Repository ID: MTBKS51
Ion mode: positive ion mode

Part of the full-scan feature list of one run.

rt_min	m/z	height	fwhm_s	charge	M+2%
0.70	146.164	3.0e2	5	1	-
0.72	223.984	7.6e2	4	-	-
0.72	200.968	5.5e2	4	-	-
0.72	182.960	5.1e2	4	-	-
0.72	640.859	4.9e2	4	-	-
0.72	638.859	4.1e2	3	-	-
0.72	639.859	3.9e2	3	-	-
0.72	111.010	3.8e2	4	-	-
0.72	641.857	3.6e2	4	-	-
0.72	112.006	3.5e2	4	-	-
0.72	225.985	3.3e2	4	-	-
0.72	642.854	2.9e2	3	1	-
0.72	224.988	2.8e2	4	-	-
0.72	654.836	2.6e2	3	-	-
0.72	384.915	2.5e2	4	-	-
0.72	128.020	2.3e2	4	-	-
0.72	656.835	2.3e2	4	1	48
0.72	655.836	2.0e2	3	-	-
0.72	410.912	1.9e2	3	-	-
0.72	540.861	1.9e2	3	-	-
0.72	383.918	1.9e2	3	-	-
0.72	184.960	1.9e2	4	-	-
0.72	151.035	1.8e2	5	-	-
0.72	398.894	1.8e2	3	-	-
0.72	125.987	1.8e2	4	-	-
0.72	201.974	1.8e2	4	-	-
0.73	198.937	4.5e2	4	1	-
0.73	382.919	3.1e2	4	-	-
0.73	426.890	2.5e2	3	-	-
0.73	202.971	2.2e2	4	-	-
0.73	114.988	2.1e2	5	-	-
0.74	312.912	2.0e2	3	-	-
0.74	131.126	3.9e2	5	-	-
0.75	116.070	2.0e2	2	-	-
0.78	542.710	8.7e2	3	-	-
0.78	544.709	4.9e2	3	-	-
0.79	290.840	2.7e3	3	-	-
0.79	206.879	1.7e3	2	-	-
0.79	122.922	1.1e3	4	-	-
0.79	292.841	9.2e2	3	-	-
0.79	632.627	6.6e2	2	-	-
0.79	716.584	6.3e2	2	-	-
0.79	208.883	5.2e2	3	-	-
0.79	548.672	4.4e2	2	-	-
0.79	634.625	4.3e2	2	-	-
0.79	464.715	4.0e2	2	-	-
0.79	800.542	3.9e2	2	-	-
0.79	722.551	3.9e2	2	-	-
0.79	460.755	3.2e2	3	-	-
0.79	382.756	3.1e2	2	-	-
0.79	968.463	2.1e2	3	-	-
0.79	124.923	2.4e2	4	-	-
0.81	251.024	1.8e3	3	-	-
0.81	181.959	1.0e3	2	-	-
0.81	208.969	7.5e2	2	-	-
0.81	112.894	5.9e2	2	-	-
0.81	334.987	2.3e2	3	-	-
0.81	418.940	2.0e2	3	-	-
0.82	222.984	1.3e3	2	-	-
0.82	213.071	1.1e3	3	-	-
0.82	224.984	2.1e2	2	-	-
0.82	196.047	2.1e2	3	-	-
0.83	175.110	2.7e3	2	-	-
0.83	323.933	4.1e2	2	-	-
0.84	185.031	5.5e2	3	-	-
0.84	139.913	4.7e2	2	-	-
0.84	341.808	3.7e2	2	-	-
0.85	258.106	3.0e2	4	-	-
0.85	104.099	6.5e2	3	-	-
0.85	130.044	6.5e2	6	-	-
0.86	214.056	3.6e2	2	-	-
0.86	174.894	2.0e2	5	-	-
0.87	219.022	5.1e2	5	-	-
0.87	159.075	2.4e2	3	-	-
0.89	455.101	3.5e2	2	-	-
0.90	353.075	3.3e2	2	-	-
0.91	458.172	7.8e2	2	-	-
0.91	382.071	7.2e2	4	-	-
0.91	490.161	5.5e2	3	-	-
0.91	383.070	5.3e2	4	-	-
0.91	148.059	5.2e2	5	-	-
0.91	147.074	5.0e2	8	-	-
0.91	448.151	2.9e2	3	-	-
0.91	489.175	1.9e2	3	-	-
0.92	116.062	9.9e2	2	-	-
0.92	280.079	9.4e2	2	-	-
0.92	118.031	8.3e2	3	-	-
0.92	543.112	5.6e2	4	-	-
0.92	325.105	4.1e2	2	-	-
0.92	397.987	3.3e2	3	-	-
0.92	783.185	3.0e2	2	-	-
0.92	677.050	2.5e2	3	1	30
0.92	279.040	2.4e2	4	-	-
0.92	740.080	2.3e2	2	-	-
0.92	127.038	2.2e2	6	-	-
0.92	332.126	2.2e2	3	-	-
0.92	513.048	2.1e2	3	-	-
0.92	263.082	2.0e2	6	-	-
0.92	441.087	2.0e2	2	-	-
0.92	360.034	1.9e2	2	-	-
